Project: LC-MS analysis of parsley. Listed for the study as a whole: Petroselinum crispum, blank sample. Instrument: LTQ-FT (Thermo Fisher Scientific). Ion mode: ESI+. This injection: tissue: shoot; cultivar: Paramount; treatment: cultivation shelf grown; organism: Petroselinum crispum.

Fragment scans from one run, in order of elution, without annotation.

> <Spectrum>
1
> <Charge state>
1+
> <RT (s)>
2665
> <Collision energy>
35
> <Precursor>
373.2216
119.0762 / 10
120.0496 / 11
134.0847 / 3
135.0585 / 13
136.0555 / 11
175.1417 / 11
176.2015 / 18
193.1630 / 17
194.1076 / 23
211.0648 / 58
212.1224 / 100
333.0912 / 3
338.3441 / 3
356.2491 / 11
END

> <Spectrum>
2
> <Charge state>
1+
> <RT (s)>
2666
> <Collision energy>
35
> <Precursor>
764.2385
288.2603 / 1
301.1088 / 2
420.2225 / 5
549.2848 / 2
588.2709 / 2
595.1865 / 2
681.1716 / 57
720.2682 / 100
732.3823 / 2
746.3125 / 6
END

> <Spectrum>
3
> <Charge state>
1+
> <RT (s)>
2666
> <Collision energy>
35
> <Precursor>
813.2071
271.0913 / 56
272.1204 / 6
313.1141 / 1
403.2763 / 3
433.0943 / 5
475.2101 / 2
519.1754 / 100
520.2443 / 15
565.1955 / 4
651.2266 / 80
652.2170 / 14
681.3093 / 1
727.0971 / 3
795.3173 / 3
END

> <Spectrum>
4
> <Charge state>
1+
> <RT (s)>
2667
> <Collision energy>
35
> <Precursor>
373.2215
119.0197 / 10
120.0081 / 8
133.1100 / 3
135.0946 / 15
136.1086 / 12
175.0663 / 10
176.1667 / 14
193.1111 / 14
194.1592 / 31
211.0455 / 50
212.1500 / 100
328.2543 / 3
356.1479 / 13
364.8296 / 2
END

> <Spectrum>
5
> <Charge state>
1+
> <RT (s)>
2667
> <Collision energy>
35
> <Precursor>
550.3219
211.0163 / 23
302.3067 / 20
372.9874 / 100
386.4501 / 11
388.3111 / 9
445.9241 / 9
479.2098 / 11
503.8866 / 32
505.0309 / 63
506.3206 / 15
522.2892 / 15
531.2451 / 23
532.3456 / 69
533.1780 / 16
END

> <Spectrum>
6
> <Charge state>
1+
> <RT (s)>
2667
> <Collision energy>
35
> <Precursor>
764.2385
288.1635 / 2
301.0595 / 1
420.2021 / 4
421.3495 / 2
550.2469 / 2
589.4092 / 2
596.2108 / 1
681.0607 / 21
682.1700 / 53
720.2599 / 23
721.2527 / 100
732.3197 / 1
746.4363 / 2
747.3920 / 7
END

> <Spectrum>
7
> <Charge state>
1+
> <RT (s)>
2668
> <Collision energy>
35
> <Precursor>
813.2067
271.0936 / 49
272.1062 / 3
313.1733 / 1
403.2182 / 3
433.2064 / 5
475.1387 / 3
519.1407 / 100
520.1704 / 12
565.1031 / 3
607.2623 / 1
651.2142 / 78
652.2248 / 13
727.1570 / 3
795.2785 / 2
END

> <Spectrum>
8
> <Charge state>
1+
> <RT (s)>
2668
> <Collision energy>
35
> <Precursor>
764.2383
288.3147 / 2
301.0716 / 2
420.2763 / 5
421.3110 / 2
549.2406 / 2
588.3761 / 2
595.2101 / 2
681.1801 / 61
682.2659 / 49
720.3016 / 93
721.2420 / 100
732.5131 / 2
746.3741 / 5
747.3987 / 6
END

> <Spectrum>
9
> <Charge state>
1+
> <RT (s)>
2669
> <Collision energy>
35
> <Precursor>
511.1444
191.0427 / 2
203.1223 / 2
231.0892 / 1
245.0849 / 100
263.1689 / 42
335.1603 / 3
450.0714 / 1
464.9259 / 1
467.3078 / 2
475.3485 / 1
493.1107 / 87
END

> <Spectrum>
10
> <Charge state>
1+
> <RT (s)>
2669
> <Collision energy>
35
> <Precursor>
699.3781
407.1473 / 20
408.3764 / 12
451.2064 / 56
461.2902 / 10
479.3239 / 22
523.2866 / 8
593.5580 / 9
608.8878 / 11
611.3029 / 48
613.3585 / 47
633.3207 / 9
654.7172 / 19
655.4151 / 100
681.1315 / 61
END

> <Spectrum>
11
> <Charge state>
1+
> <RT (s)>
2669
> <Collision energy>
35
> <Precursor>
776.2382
240.1660 / 6
258.1078 / 11
270.1246 / 4
271.0968 / 10
426.3362 / 3
444.2050 / 5
462.3309 / 24
488.3440 / 7
506.2732 / 21
558.4197 / 4
690.4340 / 28
732.3821 / 100
757.5565 / 4
758.3397 / 6
END

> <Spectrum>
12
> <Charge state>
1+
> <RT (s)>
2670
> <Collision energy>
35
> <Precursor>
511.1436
191.1108 / 3
203.0613 / 2
245.0865 / 100
263.1807 / 41
335.2476 / 4
467.3419 / 2
493.0983 / 82
END

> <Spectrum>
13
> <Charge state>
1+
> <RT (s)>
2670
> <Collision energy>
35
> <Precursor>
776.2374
240.2237 / 5
258.1921 / 12
270.1845 / 2
271.0978 / 9
288.2923 / 2
426.2736 / 2
444.3815 / 3
462.3796 / 25
488.3500 / 4
506.3151 / 21
558.3856 / 2
690.3799 / 31
732.3597 / 100
758.3228 / 5
END

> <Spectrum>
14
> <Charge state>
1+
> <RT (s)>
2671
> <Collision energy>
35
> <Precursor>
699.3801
319.1380 / 6
372.2220 / 5
407.3906 / 22
415.4842 / 4
451.0916 / 10
456.4971 / 6
479.5284 / 6
519.1660 / 4
579.1618 / 5
611.4380 / 33
613.0471 / 18
655.3336 / 100
663.3237 / 8
681.3816 / 39
END

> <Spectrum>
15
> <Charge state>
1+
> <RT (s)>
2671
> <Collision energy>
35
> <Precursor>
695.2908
271.0593 / 100
462.2904 / 2
519.0820 / 24
520.3260 / 2
609.2056 / 4
627.3879 / 2
644.3753 / 5
645.4005 / 11
658.2774 / 4
659.4014 / 4
662.4922 / 3
663.4191 / 6
676.2899 / 13
677.4055 / 33
END

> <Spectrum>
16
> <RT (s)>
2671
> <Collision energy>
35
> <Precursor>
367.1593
205.1025 / 14
217.0735 / 13
271.1664 / 74
293.3532 / 17
323.2897 / 14
331.0619 / 22
332.0239 / 21
338.2196 / 14
339.2357 / 43
345.7540 / 92
348.3915 / 55
349.3200 / 100
350.7775 / 14
352.1902 / 15
END

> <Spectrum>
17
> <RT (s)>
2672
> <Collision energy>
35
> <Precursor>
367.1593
205.1524 / 16
248.1701 / 14
271.1310 / 62
305.2994 / 18
310.2617 / 20
321.1447 / 17
332.3806 / 15
337.2178 / 25
339.3304 / 16
345.7603 / 27
348.2476 / 97
349.2333 / 100
350.2522 / 17
352.2033 / 24
END

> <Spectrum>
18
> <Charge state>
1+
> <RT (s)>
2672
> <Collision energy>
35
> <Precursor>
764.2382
288.2384 / 3
420.2857 / 3
421.2942 / 4
464.2201 / 2
596.2993 / 3
597.1091 / 2
681.2958 / 12
682.1807 / 32
683.2114 / 57
720.1280 / 6
721.3333 / 53
722.3370 / 100
747.3375 / 2
748.4120 / 5
END

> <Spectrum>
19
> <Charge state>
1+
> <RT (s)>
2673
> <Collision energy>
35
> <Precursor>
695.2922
271.1252 / 100
433.0271 / 2
480.3465 / 2
519.2377 / 17
520.1125 / 2
538.1304 / 2
609.2234 / 12
644.6757 / 3
645.3538 / 4
651.2849 / 3
659.3676 / 3
663.4765 / 6
676.2441 / 9
677.3864 / 27
END

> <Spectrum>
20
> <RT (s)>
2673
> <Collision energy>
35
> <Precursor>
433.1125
271.0372 / 100
397.0171 / 1
414.3448 / 1
415.2808 / 2
END

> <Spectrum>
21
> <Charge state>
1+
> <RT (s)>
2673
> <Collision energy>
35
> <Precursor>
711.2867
301.3289 / 12
343.3436 / 20
411.2287 / 12
522.4143 / 27
549.3818 / 19
565.1851 / 34
582.3273 / 15
639.3911 / 12
665.3135 / 20
674.9149 / 21
679.4785 / 17
692.4948 / 60
693.4781 / 100
701.2687 / 15
END

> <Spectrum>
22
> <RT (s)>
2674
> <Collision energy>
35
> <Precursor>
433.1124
271.1069 / 100
415.2600 / 2
END

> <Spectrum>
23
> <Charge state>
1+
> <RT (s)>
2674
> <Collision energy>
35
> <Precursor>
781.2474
503.0056 / 20
509.4232 / 21
510.1639 / 14
530.0602 / 14
598.2508 / 22
605.4621 / 16
608.3281 / 16
623.2094 / 15
681.9370 / 16
720.0169 / 48
746.8253 / 21
751.3129 / 16
762.8004 / 100
763.5878 / 33
END

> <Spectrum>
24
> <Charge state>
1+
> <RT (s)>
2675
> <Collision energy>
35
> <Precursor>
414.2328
132.8749 / 7
207.0595 / 48
234.8585 / 11
258.0985 / 6
258.8383 / 30
264.8065 / 36
294.1666 / 7
294.9151 / 100
328.2130 / 8
369.4143 / 5
395.4540 / 21
396.2496 / 52
396.8972 / 30
405.4003 / 7
END

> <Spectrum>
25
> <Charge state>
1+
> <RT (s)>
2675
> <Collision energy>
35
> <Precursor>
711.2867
308.2031 / 16
344.7314 / 16
463.2679 / 13
524.4456 / 20
529.4138 / 21
534.8092 / 16
581.0934 / 17
632.3263 / 18
657.2513 / 18
675.2432 / 45
679.1122 / 13
685.0609 / 35
692.8412 / 100
693.6221 / 40
END

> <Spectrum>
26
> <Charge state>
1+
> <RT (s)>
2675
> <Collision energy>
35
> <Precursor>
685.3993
429.2442 / 14
437.3869 / 23
464.8431 / 15
487.2911 / 18
509.3578 / 100
537.3311 / 15
539.2065 / 13
598.8054 / 62
599.5155 / 20
610.2529 / 23
640.2984 / 37
641.2765 / 24
667.4658 / 79
669.0764 / 54
END

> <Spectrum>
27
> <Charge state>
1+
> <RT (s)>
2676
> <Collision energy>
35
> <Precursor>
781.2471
261.2167 / 32
467.3644 / 16
539.1249 / 13
589.2781 / 35
592.3565 / 12
601.3976 / 12
659.2766 / 12
686.4723 / 11
695.4836 / 11
716.0867 / 23
749.0679 / 28
762.5502 / 47
763.4258 / 100
764.0469 / 20
END

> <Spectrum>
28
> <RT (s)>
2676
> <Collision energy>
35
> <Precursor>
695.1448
225.1913 / 2
271.0738 / 100
433.1116 / 3
475.1151 / 3
479.0763 / 1
501.1219 / 3
519.2014 / 25
609.2648 / 18
644.4572 / 2
651.2755 / 4
658.2451 / 3
662.3254 / 3
676.3311 / 9
677.2828 / 7
END

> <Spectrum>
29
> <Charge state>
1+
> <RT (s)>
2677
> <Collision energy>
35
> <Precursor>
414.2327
133.0043 / 6
150.0082 / 3
162.9512 / 4
207.1366 / 25
240.8336 / 4
257.9672 / 4
258.7578 / 36
264.8415 / 33
282.1605 / 5
294.8891 / 100
327.6790 / 5
369.2244 / 4
395.3432 / 11
396.4764 / 73
END

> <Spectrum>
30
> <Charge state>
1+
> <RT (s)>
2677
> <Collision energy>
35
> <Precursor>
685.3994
505.5589 / 49
535.4984 / 24
539.2125 / 59
555.3444 / 30
557.9706 / 27
590.9700 / 49
595.1093 / 20
599.1047 / 18
620.9798 / 28
635.6767 / 27
641.2524 / 56
648.8663 / 19
653.4990 / 35
667.3805 / 100
END
